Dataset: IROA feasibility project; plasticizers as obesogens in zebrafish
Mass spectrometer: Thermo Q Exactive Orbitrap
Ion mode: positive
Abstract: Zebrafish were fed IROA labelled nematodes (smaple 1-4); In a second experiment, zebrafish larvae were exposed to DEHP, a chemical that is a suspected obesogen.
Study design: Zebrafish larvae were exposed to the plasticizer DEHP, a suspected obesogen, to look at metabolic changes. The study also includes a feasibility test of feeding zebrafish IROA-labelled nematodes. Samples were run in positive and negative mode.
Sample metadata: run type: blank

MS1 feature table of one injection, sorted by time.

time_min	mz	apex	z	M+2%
6.56	184.485	2.8e4	-	-
6.57	90.503	7.5e4	-	-
6.59	99.557	2.4e4	-	-
6.60	143.040	1.3e5	-	-
6.60	99.014	1.2e5	-	-
6.60	111.522	2.7e4	-	-
6.60	80.016	1.7e4	-	-
6.61	91.529	2.4e4	-	-
6.61	211.116	1.9e4	-	-
6.62	139.073	3.0e4	-	-
6.62	99.080	1.9e4	-	-
6.62	119.049	1.6e4	-	-
6.63	104.008	2.3e4	-	-
6.63	82.022	8.2e4	-	-
6.63	190.993	7.3e4	-	-
6.63	83.037	6.9e4	-	-
6.65	216.099	3.0e4	-	-
6.65	217.104	9.9e4	1	-
6.65	111.522	2.9e4	-	-
6.65	102.060	2.1e4	-	-
6.66	100.076	3.8e4	-	-
6.66	89.071	2.2e4	-	-
6.66	105.531	1.7e4	-	-
6.67	83.037	6.2e4	-	-
6.67	111.522	2.6e4	-	-
6.67	166.122	5.3e4	-	-
6.67	102.013	2.1e4	-	-
6.68	73.532	4.3e4	-	-
6.69	128.118	4.3e4	-	-
6.72	83.536	9.0e4	-	-
6.72	124.037	4.7e4	-	-
6.72	111.092	3.6e4	-	-
6.73	240.179	2.3e4	-	-
6.73	83.536	8.1e4	-	-
6.74	102.008	2.6e4	-	-
6.75	83.022	2.5e4	-	-
6.75	111.522	2.3e4	-	-
6.76	234.123	9.6e4	1	-
6.76	169.144	1.6e4	-	-
6.77	102.061	2.3e4	-	-
6.78	111.522	3.0e4	-	-
6.78	73.532	4.2e4	-	-
6.78	70.514	3.7e4	-	-
6.78	248.169	1.6e4	-	-
6.79	83.037	7.0e4	-	-
6.79	126.103	4.2e4	-	-
6.80	90.550	5.9e4	-	-
6.81	90.521	8.4e4	-	-
6.81	78.999	2.0e4	-	-
6.81	99.526	2.4e4	-	-
6.82	83.536	9.1e4	-	-
6.82	180.159	2.7e4	-	-
6.82	125.107	1.9e4	-	-
6.82	152.128	1.9e4	-	-
6.83	142.097	1.6e4	-	-
6.84	236.127	1.9e4	-	-
6.85	165.113	4.5e4	-	-
6.85	187.094	2.9e4	-	-
6.87	85.076	1.1e5	-	-
6.87	167.129	2.6e4	-	-
6.88	102.060	2.5e4	-	-
6.88	114.026	2.4e4	-	-
6.88	111.522	2.8e4	-	-
6.88	82.019	2.0e4	-	-
6.89	211.115	1.6e4	-	-
6.89	83.022	1.6e4	-	-
6.90	77.999	6.9e4	-	-
6.91	122.096	1.1e5	1	-
6.91	70.514	3.8e4	-	-
6.91	210.112	1.2e5	-	-
6.92	111.522	2.9e4	-	-
6.92	289.177	2.3e4	-	-
6.92	83.536	8.7e4	-	-
6.93	103.526	1.7e4	-	-
6.94	183.099	2.8e4	-	-
6.95	143.106	2.0e4	-	-
6.96	222.112	2.0e4	-	-
6.96	199.029	1.7e4	-	-
6.97	106.992	1.6e4	-	-
6.98	97.514	1.3e5	-	-
6.98	137.096	2.2e4	-	-
6.99	83.536	7.3e4	-	-
6.99	132.809	1.6e4	-	-
7.01	83.536	8.7e4	-	-
7.03	83.037	6.8e4	-	-
7.03	109.022	6.3e4	-	-
7.03	73.532	4.8e4	-	-
7.04	129.055	2.4e4	-	-
7.05	70.514	4.8e4	-	-
7.06	83.536	9.5e4	-	-
7.06	82.019	2.4e4	-	-
7.07	102.008	3.0e4	-	-
7.07	99.559	1.6e4	-	-
7.07	174.953	1.6e4	-	-
7.07	90.521	9.9e4	-	-
7.07	130.065	3.6e4	-	-
7.08	256.175	8.3e4	1	-
7.08	136.073	7.0e4	-	-
7.08	139.052	1.9e4	-	-
7.08	261.130	1.3e5	1	-
7.08	208.133	1.1e5	1	-
7.08	284.206	3.2e4	-	-
7.09	230.140	2.3e4	-	-
7.10	198.710	2.2e4	-	-
7.10	83.037	6.4e4	-	-
7.10	99.526	1.9e4	-	-
7.11	113.059	5.0e4	-	-
7.11	214.133	1.7e4	-	-
7.12	90.009	1.6e4	-	-
7.15	90.550	5.1e4	-	-
7.16	74.060	1.1e5	-	-
7.16	115.076	3.4e4	-	-
7.16	102.063	3.1e4	-	-
7.16	82.019	2.1e4	-	-
7.16	236.127	1.9e4	-	-
7.17	83.536	9.0e4	-	-
7.18	211.094	3.7e4	-	-
7.20	253.127	2.0e4	-	-
7.20	102.060	3.5e4	-	-
7.20	275.109	2.9e4	-	-
7.21	198.209	6.4e4	-	-
7.21	270.154	1.6e4	-	-
7.21	111.044	3.2e4	-	-
7.23	111.522	4.2e4	-	-
7.23	158.040	2.7e4	-	-
7.23	99.559	1.6e4	-	-
7.23	83.537	6.7e4	-	-
7.23	82.519	1.6e4	-	-
7.24	90.503	8.3e4	-	-
7.24	181.083	6.1e4	-	-
7.24	141.091	4.9e4	-	-
7.25	83.037	6.3e4	-	-
7.25	83.517	5.3e4	-	-
7.25	102.008	3.4e4	-	-
7.25	82.019	1.9e4	-	-
7.25	129.055	3.6e4	-	-
7.26	91.524	1.0e5	-	-
7.27	83.537	7.2e4	-	-
7.29	77.999	5.8e4	-	-
7.29	134.036	3.6e4	-	-
7.29	122.528	3.0e4	-	-
7.29	177.113	8.2e4	2	-
7.29	353.218	4.8e4	1	-
7.29	99.557	2.6e4	-	-
7.29	197.992	2.3e4	-	-
7.29	156.600	2.1e4	-	-
7.29	146.038	2.1e4	-	-
7.29	117.102	1.7e4	-	-
7.30	82.519	1.8e4	-	-
7.30	144.081	1.7e4	-	-
7.31	72.009	3.3e4	-	-
7.31	82.022	1.3e5	-	-
7.31	101.509	2.5e4	-	-
7.32	90.521	8.7e4	-	-
7.32	117.934	2.0e4	-	-
7.32	78.999	1.8e4	-	-
7.32	90.502	8.3e4	-	-
7.33	169.998	3.6e4	-	-
7.33	99.526	1.8e4	-	-
7.33	74.060	1.1e5	-	-
7.33	305.156	1.1e5	1	-
7.33	283.174	1.1e5	1	-
7.33	328.232	2.4e4	-	-
7.33	227.983	2.3e4	-	-
7.33	250.144	1.6e4	-	-
7.34	161.064	3.3e4	-	-
7.34	129.054	2.0e4	-	-
7.34	91.528	3.1e4	-	-
7.35	102.008	3.7e4	-	-
7.35	100.011	2.2e4	-	-
7.35	103.955	2.0e4	-	-
7.35	83.037	7.0e4	-	-
7.36	73.532	6.0e4	-	-
7.36	129.055	1.7e4	-	-
7.36	189.979	1.6e4	-	-
7.37	145.985	1.9e4	-	-
7.37	91.054	1.7e4	-	-
7.38	74.060	1.2e5	-	-
7.38	83.037	6.8e4	-	-
7.38	121.966	2.9e4	-	-
7.38	199.630	1.6e4	-	-
7.39	90.550	6.6e4	-	-
7.39	199.128	4.6e4	-	-
7.39	91.054	1.7e4	-	-
7.39	225.109	8.1e4	-	-
7.39	159.963	2.2e4	-	-
7.40	213.160	2.0e4	-	-
7.41	302.195	4.7e4	1	-
7.41	91.528	3.2e4	-	-
7.41	102.009	2.8e4	-	-
7.42	157.045	2.1e4	-	-
7.43	198.621	1.6e4	-	-
7.44	206.135	2.8e4	-	-
7.44	103.508	1.6e4	-	-
7.44	83.037	6.5e4	-	-
7.44	198.120	4.7e4	-	-
7.45	113.096	3.4e4	-	-
7.46	123.048	7.6e4	-	-
7.46	314.179	3.6e4	-	-
7.46	319.136	2.9e4	-	-
7.46	297.154	1.9e4	-	-
7.47	90.506	5.7e4	-	-
7.47	102.062	3.4e4	-	-
7.47	208.133	2.7e4	-	-
7.47	82.519	1.9e4	-	-
7.48	103.532	1.7e4	-	-
7.50	83.517	5.3e4	-	-
7.50	102.055	2.9e4	-	-
7.50	83.536	9.8e4	-	-
7.50	73.532	6.1e4	-	-
7.50	144.081	2.0e4	-	-
7.51	132.475	5.6e4	-	-
7.51	147.031	4.2e4	-	-
7.51	83.536	8.0e4	-	-
7.51	81.014	4.3e4	-	-
7.51	136.112	3.6e4	-	-
7.51	70.514	5.1e4	-	-
7.52	74.060	1.3e5	-	-
7.52	102.007	5.2e4	-	-
7.53	83.037	7.7e4	-	-
7.53	222.148	1.9e4	-	-
7.54	349.183	8.1e4	1	-
7.54	327.200	7.3e4	1	-
7.54	99.557	2.4e4	-	-
7.54	183.077	2.0e4	-	-
7.54	102.091	5.0e4	-	-
7.54	91.505	2.9e4	-	-
7.55	102.008	4.0e4	-	-
7.55	82.019	2.5e4	-	-
7.55	128.971	2.1e4	-	-
7.55	83.517	4.9e4	-	-
7.56	180.159	3.0e4	-	-
7.56	195.178	1.7e4	-	-
7.57	81.014	3.4e4	-	-
7.57	152.036	1.6e4	-	-
7.58	166.144	8.4e4	1	-
7.58	83.037	7.4e4	-	-
7.58	123.554	7.0e4	-	-
7.58	100.014	3.2e4	-	-
7.58	106.539	2.1e4	-	-
7.59	117.091	1.0e5	-	-
7.59	83.536	9.0e4	-	-
7.59	103.532	1.9e4	-	-
7.59	73.065	1.2e5	1	-
7.59	135.062	3.5e4	-	-
7.59	233.069	2.6e4	-	-
7.59	99.526	1.6e4	-	-
7.60	131.106	1.3e5	1	-
7.60	172.102	1.1e5	1	-
7.60	90.504	8.9e4	-	-
7.60	243.182	3.9e4	2	-
7.60	99.504	2.6e4	-	-
7.61	136.112	1.7e4	-	-
7.63	213.110	1.6e4	-	-
7.64	157.099	1.8e4	-	-
7.66	90.506	7.3e4	-	-
7.66	218.984	5.9e4	-	-
7.66	102.062	5.3e4	-	-
7.66	358.207	5.2e4	-	-
7.66	131.533	4.8e4	-	-
7.66	124.544	4.5e4	-	-
7.66	82.519	2.4e4	-	-
7.66	172.996	2.4e4	-	-
7.66	363.161	2.4e4	-	-
7.66	82.019	2.8e4	-	-
7.67	215.125	1.2e5	-	-
7.67	91.524	1.2e5	-	-
7.68	193.143	3.8e4	-	-
7.68	99.557	2.5e4	-	-
7.68	96.526	5.5e4	-	-
7.69	90.548	9.4e4	-	-
7.69	70.514	4.3e4	-	-
7.70	83.517	5.4e4	-	-
7.71	78.999	1.7e4	-	-
7.71	156.966	6.9e4	-	-
7.71	393.207	6.4e4	1	-
7.71	371.226	5.0e4	-	-
7.71	195.099	4.4e4	-	-
7.71	97.534	4.2e4	-	-
7.71	81.014	3.6e4	-	-
7.72	83.037	6.8e4	-	-
7.72	83.536	7.7e4	-	-
7.72	110.009	3.2e4	-	-
7.73	73.532	5.9e4	-	-
7.73	223.093	3.2e4	-	-
7.74	102.061	5.5e4	-	-
7.74	90.008	1.7e4	-	-
7.74	102.518	2.1e4	-	-
7.75	111.117	9.7e4	1	-
7.75	132.809	2.2e4	-	-
7.76	102.062	5.1e4	-	-
7.76	125.059	4.7e4	-	-
7.76	88.509	1.8e4	-	-
7.76	173.030	6.3e4	-	-
7.76	90.436	1.7e4	-	-
7.77	100.533	2.0e4	-	-
7.77	90.507	5.2e4	-	-
7.77	81.014	3.4e4	-	-
7.78	83.536	7.7e4	-	-
7.78	243.684	3.4e4	-	-
7.78	119.013	5.8e4	-	-
7.78	144.081	2.1e4	-	-
7.79	102.009	2.1e4	-	-
7.79	243.182	1.0e5	-	-
7.79	73.532	6.1e4	-	-
7.80	154.990	8.4e4	-	-
7.81	82.519	2.1e4	-	-
7.81	239.125	3.5e4	-	-
7.81	204.138	4.0e4	-	-
7.83	402.231	3.8e4	-	-
7.83	224.127	3.3e4	-	-
7.84	198.710	2.1e4	-	-
7.85	73.532	5.8e4	-	-
7.85	88.509	1.7e4	-	-
7.86	90.503	8.7e4	-	-
7.86	102.006	5.6e4	-	-
7.86	415.252	3.2e4	-	-
7.86	99.505	2.5e4	-	-
7.87	83.037	7.2e4	-	-
7.87	437.235	3.2e4	-	-
7.87	102.062	6.1e4	-	-
7.87	143.070	2.9e4	-	-
7.87	99.558	2.6e4	-	-
7.88	105.021	2.1e4	-	-
7.88	90.008	1.6e4	-	-
7.88	221.170	3.6e4	2	-
7.88	209.078	2.6e4	-	-
7.89	70.514	4.8e4	-	-
7.89	208.133	4.2e4	-	-
7.89	90.507	5.5e4	-	-
7.90	83.536	7.9e4	-	-
7.90	141.044	2.1e4	-	-
7.90	103.526	1.6e4	-	-
7.91	330.203	1.9e4	-	-
7.91	91.524	1.2e5	-	-
7.91	200.990	1.6e4	-	-
7.91	183.101	2.8e4	-	-
7.91	134.991	2.2e4	-	-
7.92	83.037	5.6e4	-	-
7.92	78.999	1.6e4	-	-
7.93	83.536	8.7e4	-	-
7.94	99.505	2.4e4	-	-
7.95	90.503	9.0e4	-	-
7.95	83.536	7.1e4	-	-
7.95	381.114	2.9e4	-	-
7.95	102.006	6.5e4	-	-
7.97	90.549	9.8e4	-	-
7.97	81.540	1.6e4	-	-
7.97	99.557	2.6e4	-	-
7.98	446.258	3.6e4	-	-
7.98	251.125	1.6e4	-	-
7.98	337.088	8.8e4	1	-
7.98	83.037	6.0e4	-	-
7.98	70.514	4.6e4	-	-
7.98	297.096	1.7e4	-	-
7.99	222.148	2.2e4	-	-
7.99	129.052	1.8e4	-	-
8.00	476.305	9.2e4	1	-
8.00	459.278	2.1e4	-	-
8.00	481.262	2.0e4	-	-
8.00	73.532	6.3e4	-	-
8.00	92.023	2.7e4	-	-
8.00	237.109	1.6e4	-	-
8.02	81.014	2.6e4	-	-
8.02	83.536	7.4e4	-	-
8.02	70.514	4.5e4	-	-
8.03	109.022	8.9e4	-	-
8.03	83.037	6.7e4	-	-
8.03	77.999	5.9e4	-	-
8.03	128.107	4.3e4	-	-
8.03	200.175	3.3e4	-	-
8.03	177.100	7.6e4	-	-
8.03	81.501	1.6e4	-	-
8.04	182.107	7.8e4	2	-
8.04	246.206	2.4e4	-	-
8.04	363.206	2.0e4	-	-
8.04	132.512	1.8e4	-	-
8.05	90.549	9.1e4	-	-
8.05	102.060	6.6e4	-	-
8.05	82.519	2.2e4	-	-
8.06	136.112	2.0e4	-	-
8.07	83.517	6.8e4	-	-
8.07	197.078	4.7e4	-	-
8.07	99.505	2.4e4	-	-
8.07	102.062	4.7e4	-	-
8.08	110.009	2.7e4	-	-
8.08	79.520	4.3e4	-	-
8.08	127.982	1.7e4	-	-
8.09	99.559	1.6e4	-	-
8.09	90.436	1.9e4	-	-
8.10	167.105	3.6e4	-	-
8.11	253.094	1.8e4	-	-
8.11	490.284	1.7e4	-	-
8.11	83.037	7.0e4	-	-
8.11	520.332	6.7e4	1	-
8.11	271.115	2.0e4	-	-
8.11	525.286	1.7e4	-	-
8.11	127.112	6.8e4	-	-
8.11	167.033	6.4e4	-	-
8.11	109.101	5.6e4	-	-
